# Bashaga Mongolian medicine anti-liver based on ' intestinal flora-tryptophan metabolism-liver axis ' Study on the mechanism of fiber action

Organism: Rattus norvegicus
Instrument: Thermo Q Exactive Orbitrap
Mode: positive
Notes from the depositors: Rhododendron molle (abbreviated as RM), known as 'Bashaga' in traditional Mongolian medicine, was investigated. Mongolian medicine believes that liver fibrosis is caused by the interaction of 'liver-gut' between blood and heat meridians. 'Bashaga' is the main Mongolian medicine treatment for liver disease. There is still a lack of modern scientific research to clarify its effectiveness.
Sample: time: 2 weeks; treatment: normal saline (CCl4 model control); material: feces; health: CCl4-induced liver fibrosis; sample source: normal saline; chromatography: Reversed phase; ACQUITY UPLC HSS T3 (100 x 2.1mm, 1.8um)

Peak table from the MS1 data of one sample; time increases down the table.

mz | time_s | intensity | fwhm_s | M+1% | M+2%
473.3085 | 681 | 2.2e5 | 24 | - | -
603.4608 | 681 | 2.0e5 | 13 | - | -
661.4994 | 681 | 1.9e5 | 11 | - | -
646.5769 | 681 | 1.9e5 | 54 | - | -
612.1821 | 681 | 1.9e5 | 17 | - | -
489.3555 | 681 | 1.8e5 | 17 | - | -
360.8572 | 684 | 2.9e5 | 45 | - | -
514.3226 | 684 | 2.4e5 | 32 | - | -
701.4797 | 686 | 3.5e5 | 11 | - | -
374.7267 | 686 | 2.4e5 | 24 | - | -
670.5249 | 686 | 2.3e5 | 13 | 42 | -
663.3558 | 686 | 2.0e5 | 21 | - | -
455.3497 | 688 | 6.9e5 | 9 | - | -
415.3572 | 688 | 6.2e5 | 15 | - | -
397.3107 | 688 | 3.1e5 | 17 | - | -
441.3733 | 690 | 1.3e6 | 13 | 36 | -
423.3623 | 690 | 1.3e6 | 11 | - | -
284.2947 | 690 | 1.2e6 | 9 | - | -
201.2354 | 690 | 8.1e5 | 19 | - | -
462.4634 | 690 | 8.1e5 | 19 | - | -
112.5199 | 690 | 5.5e5 | 28 | - | -
517.3709 | 690 | 4.7e5 | 9 | - | -
561.3971 | 690 | 4.7e5 | 32 | - | -
693.4745 | 690 | 4.3e5 | 9 | - | -
605.4226 | 690 | 4.0e5 | 28 | - | -
424.3269 | 690 | 3.9e5 | 28 | - | -
557.4447 | 690 | 3.7e5 | 15 | - | -
781.5269 | 690 | 3.2e5 | 19 | - | -
864.6249 | 690 | 3.0e5 | 39 | - | -
612.3227 | 690 | 2.9e5 | 9 | - | -
856.6109 | 690 | 2.7e5 | 9 | - | -
717.3953 | 690 | 2.5e5 | 36 | - | -
671.4490 | 690 | 2.5e5 | 32 | - | -
573.3170 | 690 | 2.5e5 | 60 | - | -
805.6063 | 690 | 2.4e5 | 21 | - | -
498.3277 | 690 | 2.4e5 | 24 | - | -
774.4117 | 690 | 2.3e5 | 30 | - | -
200.1612 | 690 | 2.3e5 | 34 | - | -
572.3645 | 690 | 2.1e5 | 36 | - | -
410.3117 | 690 | 2.0e5 | 34 | - | -
153.9936 | 690 | 1.8e5 | 17 | - | -
528.3180 | 690 | 1.6e5 | 34 | - | -
461.3626 | 690 | 1.1e5 | 11 | - | -
250.2014 | 690 | 1.0e5 | 26 | - | -
617.4752 | 692 | 1.3e6 | 11 | 49 | -
399.3988 | 692 | 4.9e5 | 26 | - | -
484.2754 | 692 | 4.4e5 | 58 | - | -
442.3013 | 692 | 3.9e5 | 43 | - | -
603.4980 | 692 | 3.0e5 | 43 | - | -
470.2755 | 692 | 2.7e5 | 11 | - | -
538.3979 | 692 | 2.4e5 | 19 | - | -
366.2851 | 692 | 2.1e5 | 11 | - | -
409.3099 | 692 | 1.9e5 | 15 | - | -
417.7452 | 692 | 1.8e5 | 13 | - | -
425.3421 | 692 | 1.7e5 | 17 | - | -
132.1021 | 692 | 1.6e5 | 39 | - | -
149.1327 | 692 | 1.5e5 | 15 | - | -
439.3205 | 694 | 8.9e5 | 9 | - | -
165.0913 | 694 | 6.7e5 | 9 | - | -
393.3511 | 694 | 5.6e5 | 9 | - | -
806.4870 | 694 | 2.0e5 | 21 | - | -
520.2515 | 694 | 1.9e5 | 24 | - | -
217.1955 | 696 | 4.6e5 | 9 | - | -
382.2436 | 696 | 3.4e5 | 49 | - | -
187.1266 | 696 | 2.4e5 | 26 | - | -
203.0215 | 696 | 1.4e5 | 21 | - | -
407.3673 | 699 | 1.1e6 | 6 | - | -
170.0965 | 699 | 7.4e5 | 158 | - | -
412.2544 | 699 | 5.2e5 | 49 | - | -
310.3105 | 699 | 4.8e5 | 11 | - | -
631.3586 | 699 | 3.5e5 | 51 | - | -
854.1334 | 699 | 3.4e5 | 21 | - | -
854.3845 | 699 | 3.0e5 | 11 | - | -
603.4612 | 699 | 3.0e5 | 9 | - | -
622.5050 | 699 | 3.0e5 | 13 | - | -
728.4056 | 699 | 2.8e5 | 19 | - | -
515.4130 | 699 | 2.2e5 | 11 | - | -
465.8211 | 699 | 2.0e5 | 43 | - | -
121.0651 | 699 | 1.9e5 | 30 | - | -
210.1573 | 699 | 1.8e5 | 41 | - | -
115.9645 | 699 | 1.7e5 | 28 | - | -
443.3523 | 701 | 1.8e6 | 9 | 39 | -
483.3447 | 701 | 1.4e6 | 9 | 30 | -
537.3952 | 701 | 7.3e5 | 21 | - | -
116.1073 | 701 | 5.3e5 | 77 | - | -
855.3712 | 701 | 5.2e5 | 28 | - | -
587.4670 | 701 | 4.6e5 | 51 | - | -
440.2279 | 701 | 4.3e5 | 103 | - | -
658.4002 | 701 | 4.1e5 | 47 | - | -
324.2016 | 701 | 4.0e5 | 60 | - | -
855.6213 | 701 | 3.3e5 | 34 | - | -
593.4778 | 701 | 3.2e5 | 11 | - | -
556.3119 | 701 | 2.9e5 | 19 | - | -
326.3781 | 701 | 2.8e5 | 58 | - | -
797.0798 | 701 | 2.2e5 | 11 | - | -
173.0857 | 701 | 2.1e5 | 24 | - | -
201.2509 | 701 | 1.9e5 | 30 | - | -
432.3599 | 703 | 1.1e6 | 15 | 34 | -
469.3292 | 703 | 1.1e6 | 9 | 25 | -
413.3415 | 703 | 7.7e5 | 17 | 33 | -
454.3409 | 703 | 7.5e5 | 15 | - | -
214.2167 | 703 | 4.2e5 | 71 | - | -
429.3365 | 703 | 3.7e5 | 17 | - | -
388.2230 | 703 | 2.7e5 | 11 | - | -
619.4915 | 703 | 2.4e5 | 6 | - | -
403.1938 | 703 | 2.0e5 | 28 | - | -
389.2483 | 703 | 1.7e5 | 24 | - | -
428.3611 | 705 | 4.9e5 | 11 | - | -
399.3258 | 707 | 1.2e6 | 9 | 26 | -
256.2636 | 707 | 1.2e6 | 15 | - | -
419.3522 | 707 | 9.6e5 | 11 | - | -
201.2352 | 707 | 8.1e5 | 13 | - | -
132.0353 | 707 | 5.5e5 | 32 | - | -
101.0715 | 707 | 3.2e5 | 19 | - | -
837.4072 | 707 | 1.7e5 | 34 | - | -
411.3624 | 709 | 1.4e6 | 9 | 32 | -
411.3258 | 709 | 7.1e5 | 9 | - | -
383.3308 | 709 | 7.0e5 | 9 | - | -
189.1639 | 709 | 2.4e5 | 24 | - | -
545.3227 | 709 | 2.2e5 | 17 | - | -
206.0036 | 709 | 1.5e5 | 28 | - | -
312.3261 | 711 | 1.8e6 | 9 | - | -
401.3416 | 711 | 1.5e6 | 13 | - | -
425.3416 | 711 | 1.3e6 | 6 | - | -
423.3233 | 711 | 1.0e6 | 11 | - | -
431.3525 | 711 | 5.7e5 | 11 | - | -
177.1639 | 711 | 3.1e5 | 9 | - | -
488.4465 | 711 | 2.9e5 | 6 | - | -
733.3602 | 711 | 1.0e5 | 21 | - | -
130.1541 | 714 | 1.1e6 | 64 | - | -
142.9838 | 714 | 4.1e5 | 88 | - | -
116.1438 | 714 | 3.1e5 | 13 | - | -
149.9308 | 714 | 2.2e5 | 19 | - | -
336.3259 | 714 | 2.1e5 | 6 | - | -
147.9311 | 714 | 2.1e5 | 28 | - | -
298.3103 | 716 | 1.4e6 | 6 | - | -
110.5222 | 716 | 7.4e5 | 11 | - | -
423.3618 | 716 | 4.9e5 | 9 | - | -
855.1206 | 716 | 4.3e5 | 47 | - | -
319.2632 | 716 | 3.9e5 | 11 | - | -
211.0104 | 716 | 1.7e5 | 9 | - | -
245.2308 | 716 | 1.6e5 | 28 | - | -
576.4980 | 716 | 1.0e5 | 26 | - | -
563.3401 | 716 | 9.9e4 | 30 | - | -
133.0331 | 718 | 3.5e5 | 21 | - | -
856.1094 | 718 | 2.9e5 | 26 | - | -
797.3280 | 718 | 2.8e5 | 15 | - | -
291.2320 | 718 | 1.8e5 | 19 | - | -
571.4712 | 718 | 1.8e5 | 21 | - | -
487.3239 | 718 | 1.6e5 | 26 | - | -
689.3995 | 720 | 5.3e5 | 47 | - | -
645.4112 | 720 | 5.1e5 | 13 | 60 | -
354.1911 | 720 | 4.5e5 | 62 | - | -
199.1807 | 720 | 3.6e5 | 111 | - | -
185.9890 | 720 | 3.2e5 | 15 | - | -
856.3595 | 720 | 3.1e5 | 47 | - | -
853.8801 | 720 | 2.5e5 | 24 | - | -
100.9571 | 720 | 2.0e5 | 36 | - | -
570.4211 | 720 | 2.0e5 | 26 | - | -
652.5154 | 720 | 1.1e5 | 13 | - | -
906.2575 | 720 | 1.1e5 | 17 | - | -
307.2269 | 720 | 1.1e5 | 21 | - | -
343.2216 | 722 | 4.0e5 | 6 | - | -
367.3360 | 722 | 3.2e5 | 13 | - | -
158.0965 | 722 | 2.1e5 | 28 | - | -
606.4254 | 722 | 1.9e5 | 19 | - | -
200.2611 | 722 | 1.8e5 | 17 | - | -
545.4021 | 722 | 1.8e5 | 13 | - | -
636.5191 | 722 | 1.2e5 | 34 | - | -
447.2866 | 724 | 1.4e6 | 6 | - | -
425.3049 | 724 | 1.4e6 | 9 | - | -
112.5200 | 724 | 7.5e5 | 30 | - | -
288.2169 | 724 | 2.4e5 | 30 | - | -
108.5180 | 724 | 2.1e5 | 34 | - | -
200.2063 | 724 | 1.9e5 | 26 | - | -
559.5176 | 726 | 9.3e5 | 21 | - | -
537.5357 | 726 | 6.6e5 | 21 | - | -
114.0169 | 726 | 5.5e5 | 24 | - | -
856.6093 | 726 | 4.9e5 | 9 | - | -
185.0076 | 726 | 3.0e5 | 15 | - | -
384.3472 | 726 | 1.8e5 | 11 | - | -
132.1021 | 726 | 1.6e5 | 23 | - | -
351.9043 | 726 | 9.9e4 | 17 | - | -
100.5105 | 729 | 7.7e5 | 43 | - | -
243.0024 | 729 | 7.7e5 | 40 | - | -
182.0223 | 729 | 4.3e5 | 19 | - | -
182.0180 | 729 | 3.7e5 | 26 | - | -
140.9852 | 729 | 3.2e5 | 17 | - | -
208.0209 | 729 | 2.4e5 | 21 | - | -
443.8076 | 729 | 2.4e5 | 13 | - | -
113.5187 | 729 | 2.1e5 | 17 | - | -
429.3730 | 731 | 1.4e6 | 15 | 41 | -
425.3778 | 731 | 1.4e6 | 9 | 37 | -
628.1941 | 731 | 9.4e5 | 9 | - | -
413.3412 | 731 | 5.7e5 | 21 | - | -
244.9978 | 731 | 3.5e5 | 40 | - | -
233.9711 | 731 | 2.6e5 | 43 | - | -
261.1309 | 731 | 2.1e5 | 19 | - | -
653.3405 | 731 | 1.7e5 | 21 | - | -
494.8122 | 731 | 1.1e5 | 13 | - | -
